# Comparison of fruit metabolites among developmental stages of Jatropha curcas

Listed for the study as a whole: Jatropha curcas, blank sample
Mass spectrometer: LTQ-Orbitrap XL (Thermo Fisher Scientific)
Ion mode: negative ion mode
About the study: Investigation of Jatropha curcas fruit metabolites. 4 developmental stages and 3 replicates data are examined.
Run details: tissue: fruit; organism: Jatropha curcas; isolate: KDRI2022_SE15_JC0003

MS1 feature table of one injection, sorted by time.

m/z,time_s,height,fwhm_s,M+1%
962.084,330,8.3e4,9,-
1381.390,330,8.2e4,9,-
1424.370,330,6.7e4,7,-
1138.492,331,5.4e5,10,27
758.668,331,5.1e5,10,-
759.668,331,5.1e5,10,73
1136.494,331,4.8e5,10,61
674.707,331,4.3e5,10,-
927.590,331,4.2e5,9,71
842.630,331,3.9e5,9,-
594.867,331,3.8e5,9,-
804.645,331,3.6e5,12,-
1222.453,331,3.2e5,9,55
888.606,331,3.2e5,10,-
800.745,331,3.2e5,9,-
720.683,331,3.0e5,10,-
552.761,331,3.0e5,12,-
1012.550,331,3.0e5,9,54
972.568,331,2.9e5,10,-
716.784,331,2.9e5,9,-
1011.551,331,2.9e5,9,-
636.722,331,2.8e5,12,-
603.002,331,2.8e5,10,-
926.590,331,2.5e5,9,-
384.839,331,2.1e5,12,-
968.667,331,2.0e5,7,-
686.964,331,1.8e5,9,-
718.189,331,1.5e5,9,-
1179.473,331,1.5e5,9,-
718.782,331,1.5e5,9,-
886.705,331,1.4e5,9,-
300.878,331,1.4e5,14,-
760.169,331,1.3e5,9,56
1304.416,331,1.3e5,9,129
1054.627,331,1.2e5,7,-
801.151,331,1.2e5,9,-
759.170,331,1.1e5,9,-
724.918,331,1.1e5,5,-
970.665,331,1.1e5,7,-
1136.590,331,1.0e5,7,-
928.092,331,9.9e4,9,-
717.190,331,9.4e4,9,-
634.820,331,8.9e4,9,-
1086.526,331,8.4e4,7,-
417.020,331,8.1e4,7,-
675.706,333,6.9e5,9,43
426.944,333,5.9e5,10,-
843.629,333,5.6e5,9,56
510.906,333,4.2e5,9,-
1306.414,333,3.0e5,9,26
468.800,333,2.9e5,14,-
1220.455,333,2.8e5,10,58
1095.513,333,2.4e5,9,92
884.706,333,1.7e5,9,-
1052.629,333,1.6e5,7,-
802.150,333,1.5e5,7,52
844.131,333,1.5e5,9,56
1010.551,333,1.5e5,9,-
717.735,333,1.4e5,7,-
1054.033,333,1.3e5,9,80
676.208,333,1.1e5,9,-
885.658,333,1.1e5,7,-
675.209,333,1.0e5,10,-
886.111,333,9.6e4,9,-
1181.473,333,9.2e4,9,-
678.828,333,9.1e4,7,-
638.768,333,7.1e4,16,-
596.865,333,6.8e4,7,-
340.091,335,2.0e5,7,-
199.070,335,6.7e4,24,-
302.135,336,3.2e5,9,-
309.023,336,7.9e4,9,-
394.955,338,7.4e5,7,-
492.931,338,6.0e5,7,-
628.864,338,4.2e5,5,-
234.900,338,2.0e5,5,-
332.878,338,2.0e5,9,-
305.028,338,1.8e5,10,-
468.810,338,1.6e5,7,-
517.140,338,1.3e5,12,-
700.979,338,1.1e5,10,-
289.033,338,7.4e4,15,-
590.908,340,6.8e5,7,-
333.059,340,5.3e5,12,7
798.698,340,4.6e5,5,-
643.788,340,3.5e5,7,-
594.799,340,3.4e5,5,-
664.762,340,2.1e5,8,-
566.785,340,2.0e5,7,-
824.818,340,1.9e5,5,-
656.847,340,1.8e5,5,-
360.994,340,1.6e5,7,-
607.858,340,1.5e5,5,-
646.874,340,1.4e5,8,-
922.795,340,1.3e5,7,-
314.905,340,1.1e5,7,-
241.012,340,9.1e4,14,-
672.994,340,7.9e4,13,-
637.869,340,6.9e4,7,-
820.763,342,5.9e5,8,-
688.885,342,5.4e5,8,-
202.012,342,4.1e5,8,-
673.798,342,4.0e5,7,-
858.719,342,3.8e5,8,-
615.117,342,3.6e5,12,25
544.056,342,3.3e5,13,-
786.862,342,3.2e5,7,-
575.821,342,3.1e5,7,18
431.036,342,2.9e5,8,-
713.094,342,2.7e5,10,-
430.854,342,2.7e5,12,-
528.830,342,2.3e5,12,-
884.839,342,1.9e5,5,-
605.832,342,1.7e5,7,-
194.940,342,1.5e5,8,-
556.843,342,1.4e5,7,-
918.740,342,1.4e5,8,-
705.835,342,1.3e5,8,-
626.805,342,1.3e5,8,-
338.988,342,1.2e5,10,-
144.979,342,1.1e5,10,-
529.013,342,1.0e5,7,-
549.052,342,1.0e5,18,-
770.971,342,1.0e5,7,-
528.838,342,8.8e4,10,-
292.943,342,7.6e4,8,-
320.933,342,7.5e4,10,-
387.114,342,7.0e4,7,-
292.903,342,6.9e4,8,-
439.085,343,7.3e5,12,11
537.062,343,7.0e5,8,11
684.830,343,5.0e5,7,-
650.929,343,4.8e5,8,-
635.039,343,4.3e5,7,10
519.051,343,2.8e5,12,17
490.881,343,2.3e5,8,-
811.071,343,2.0e5,7,-
748.906,343,1.9e5,7,-
326.989,343,1.8e5,8,-
562.914,343,1.7e5,10,-
424.965,343,1.6e5,10,-
421.075,343,1.5e5,17,-
617.028,343,1.4e5,10,-
733.016,343,1.1e5,8,-
782.807,343,1.0e5,8,-
610.811,343,9.0e4,8,-
436.965,343,7.9e4,8,-
387.010,343,7.8e4,10,-
715.005,343,7.7e4,7,-
484.986,343,7.5e4,8,-
414.858,343,7.2e4,13,-
464.937,345,5.3e5,10,-
380.939,345,2.6e5,10,-
194.950,345,2.1e5,13,-
292.929,345,1.9e5,10,-
229.012,345,1.5e5,17,-
623.362,345,1.2e5,7,-
323.038,345,1.2e5,8,-
382.006,345,7.5e4,8,-
608.835,345,7.5e4,8,-
364.944,345,7.2e4,8,-
168.991,345,6.6e4,8,-
184.986,347,6.6e5,11,-
282.962,347,4.5e5,8,-
510.942,347,3.5e5,17,-
663.024,347,2.5e5,13,20
621.914,347,1.8e5,6,-
425.960,347,1.6e5,6,-
535.036,347,1.4e5,13,-
317.054,347,1.2e5,6,-
761.001,347,1.1e5,10,-
398.025,347,1.1e5,13,-
600.869,347,1.0e5,11,-
512.835,347,9.2e4,11,-
1025.273,347,8.6e4,13,-
605.955,347,8.1e4,8,-
410.002,347,7.3e4,8,-
732.922,348,2.9e5,6,-
639.765,348,2.4e5,8,-
392.059,348,2.3e5,8,-
304.044,348,1.9e5,8,-
561.893,348,1.5e5,6,-
435.830,348,1.4e5,8,-
385.062,348,1.4e5,8,-
541.788,348,1.3e5,6,-
312.025,348,9.8e4,10,-
261.001,348,8.3e4,10,-
443.811,348,7.7e4,8,-
502.892,348,7.3e4,11,-
579.116,348,6.9e4,6,-
134.943,350,7.5e5,10,-
463.916,350,7.2e5,8,-
267.963,350,6.5e5,8,-
606.073,350,5.0e5,15,18
288.996,350,3.8e5,10,-
363.044,350,3.7e5,6,-
634.945,350,3.5e5,8,-
265.067,350,3.4e5,8,-
536.968,350,1.8e5,6,-
268.879,350,1.7e5,8,-
576.848,350,1.4e5,6,-
478.872,350,1.1e5,6,-
115.004,350,9.9e4,10,-
318.023,350,8.1e4,6,-
386.973,350,7.9e4,6,-
270.876,350,6.8e4,6,-
704.050,350,6.8e4,10,-
404.916,350,6.6e4,13,-
341.015,351,4.8e5,7,-
160.957,351,4.8e5,20,-
384.078,351,3.8e5,8,14
254.938,351,3.3e5,10,-
170.902,351,3.2e5,8,-
256.935,351,2.9e5,10,-
205.963,351,2.4e5,7,-
378.971,351,1.9e5,7,-
343.020,351,1.8e5,8,-
110.899,351,1.5e5,8,-
303.023,351,1.1e5,7,-
207.960,351,1.1e5,7,-
470.890,351,1.0e5,7,-
258.933,351,1.0e5,8,-
861.166,351,8.9e4,7,-
465.041,351,8.1e4,7,-
183.035,353,5.2e5,8,-
350.965,353,4.3e5,10,-
288.965,353,3.8e5,8,-
197.022,353,3.5e5,11,-
222.025,353,3.5e5,7,-
147.030,353,3.1e5,11,-
284.941,353,2.7e5,11,-
385.945,353,2.4e5,7,-
290.962,353,2.4e5,8,-
367.064,353,2.2e5,7,-
108.902,353,1.9e5,8,-
500.971,353,1.7e5,8,-
1135.655,353,1.6e5,8,59
352.962,353,1.5e5,10,-
372.913,353,1.5e5,7,-
763.190,353,1.4e5,10,-
299.025,353,1.2e5,7,-
306.938,353,1.2e5,5,-
865.296,353,1.2e5,10,-
337.853,353,1.2e5,10,-
927.296,353,1.0e5,18,42
551.041,353,1.0e5,15,-
701.190,353,9.7e4,7,-
308.957,353,9.2e4,10,-
199.019,353,8.0e4,11,-
453.064,355,7.1e5,5,-
412.965,355,6.1e5,8,-
231.895,355,6.0e5,8,-
402.994,355,5.0e5,8,-
162.921,355,3.9e5,7,-
244.022,355,3.2e5,7,-
305.064,355,2.7e5,8,-
469.028,355,2.7e5,7,-
391.064,355,2.6e5,7,-
200.980,355,2.1e5,8,-
531.028,355,2.1e5,7,-
445.083,355,2.0e5,5,-
351.069,355,1.9e5,8,-
377.963,355,1.5e5,5,-
202.941,355,1.4e5,8,-
274.937,355,1.4e5,5,-
438.097,355,1.4e5,5,-
259.981,355,1.3e5,7,-
357.104,355,1.1e5,7,-
425.106,355,1.1e5,7,-
649.365,355,1.1e5,8,-
601.138,355,1.0e5,7,-
188.969,355,7.3e4,7,-
356.106,356,6.7e5,7,-
377.085,356,6.4e5,8,16
174.046,356,6.2e5,7,-
228.064,356,5.3e5,7,-
535.151,356,4.7e5,8,19
416.109,356,4.6e5,7,-
176.043,356,3.7e5,7,-
110.985,356,3.4e5,10,-
193.035,356,3.3e5,32,-
371.083,356,2.9e5,10,-
282.083,356,2.6e5,5,-
408.127,356,2.4e5,6,-
236.046,356,2.4e5,7,-
215.027,356,1.9e5,13,-
275.054,356,1.8e5,7,-
215.023,356,1.8e5,10,-
471.111,356,1.8e5,8,-
215.025,356,1.6e5,8,-
329.072,356,1.4e5,7,-
539.137,356,1.3e5,7,-
156.991,356,9.5e4,8,-
118.051,356,9.0e4,8,-
215.052,356,8.3e4,8,-
360.994,356,7.3e4,10,-
175.025,356,7.0e4,5,-
178.983,358,7.2e5,10,-
119.035,358,4.0e5,5,-
426.138,358,1.5e5,6,-
134.993,358,1.3e5,10,-
339.141,358,1.0e5,6,-
418.156,360,2.1e5,6,-
102.056,360,1.7e5,8,-
246.074,360,1.1e5,6,-
128.035,360,9.6e4,11,-
674.211,361,4.4e5,11,50
854.273,361,2.2e5,8,57
251.040,361,2.2e5,10,-
215.044,361,1.4e5,13,-
285.046,361,1.1e5,8,-
768.232,361,9.1e4,10,57
764.242,363,6.5e5,11,59
225.067,363,3.8e5,24,23
269.058,363,2.4e5,19,-
269.060,363,1.2e5,24,-
267.036,363,1.2e5,10,-
133.014,363,1.1e5,23,-
260.980,365,1.7e5,15,-
225.012,365,7.7e4,8,-
346.090,365,7.4e4,10,-
678.201,365,7.3e4,11,-
225.109,365,6.6e4,18,-
258.982,366,1.7e5,13,-
539.182,366,1.5e5,11,24
451.122,366,8.4e4,11,-
505.140,368,7.6e5,10,18
225.071,368,3.3e5,15,-
225.051,368,3.2e5,13,-
415.145,368,2.6e5,8,-
513.122,368,1.6e5,11,-
179.063,368,1.6e5,16,-
177.041,369,5.5e5,36,-
239.077,369,5.5e5,11,-
225.056,369,4.5e5,21,12
225.050,369,1.9e5,16,-
299.062,369,1.8e5,21,-
225.044,369,1.5e5,13,-
179.043,369,1.3e5,22,-
225.045,369,1.2e5,19,-
225.088,369,1.0e5,13,-
580.209,369,9.9e4,21,-
225.080,369,9.8e4,21,-
225.034,369,8.8e4,15,-
179.066,369,8.7e4,5,-
225.083,369,7.5e4,16,-
498.134,369,7.1e4,19,-
298.114,369,7.1e4,21,-
179.060,371,4.2e5,13,-
172.949,371,2.0e5,16,-
179.048,371,1.4e5,16,-
179.046,371,1.4e5,21,-
215.029,371,1.3e5,11,-
419.140,371,1.1e5,10,-
364.125,371,1.0e5,10,-
803.266,371,7.6e4,8,-
179.067,371,7.3e4,13,-
207.060,373,4.6e5,14,10
225.055,373,3.4e5,23,16
225.070,373,3.0e5,16,-
225.049,373,2.5e5,24,-
321.963,373,2.5e5,16,-
225.074,373,2.5e5,8,-
225.073,373,2.3e5,26,-
225.047,373,1.7e5,16,-
225.082,373,1.6e5,13,-
225.039,373,1.5e5,13,-
144.038,373,1.4e5,13,-
225.077,373,1.3e5,19,-
755.236,373,1.1e5,15,-
371.119,373,8.0e4,10,-
283.067,373,6.6e4,11,-
209.067,374,3.8e5,13,-
225.069,374,3.4e5,24,-
179.062,374,1.9e5,13,-
269.087,374,1.4e5,23,-
365.085,374,1.2e5,10,-
179.064,374,1.1e5,18,-
129.019,376,3.8e5,13,-
515.065,376,3.6e5,13,20
277.023,376,3.5e5,14,-
312.130,376,2.1e5,8,-
221.067,376,1.9e5,11,-
589.162,376,1.9e5,8,-
130.051,376,1.6e5,8,-
225.075,376,1.5e5,24,-
263.077,376,1.3e5,8,-
420.091,376,1.2e5,6,-
323.098,376,1.1e5,8,-
197.067,376,1.1e5,16,-
353.012,376,1.0e5,13,-
348.102,377,6.3e5,14,17
355.110,377,5.3e5,6,-
175.047,377,3.5e5,8,-
162.954,377,3.2e5,17,-
567.177,377,3.1e5,11,26
403.019,377,2.8e5,13,15
125.024,377,2.6e5,21,-
354.140,377,2.2e5,6,-
179.052,377,2.1e5,9,-
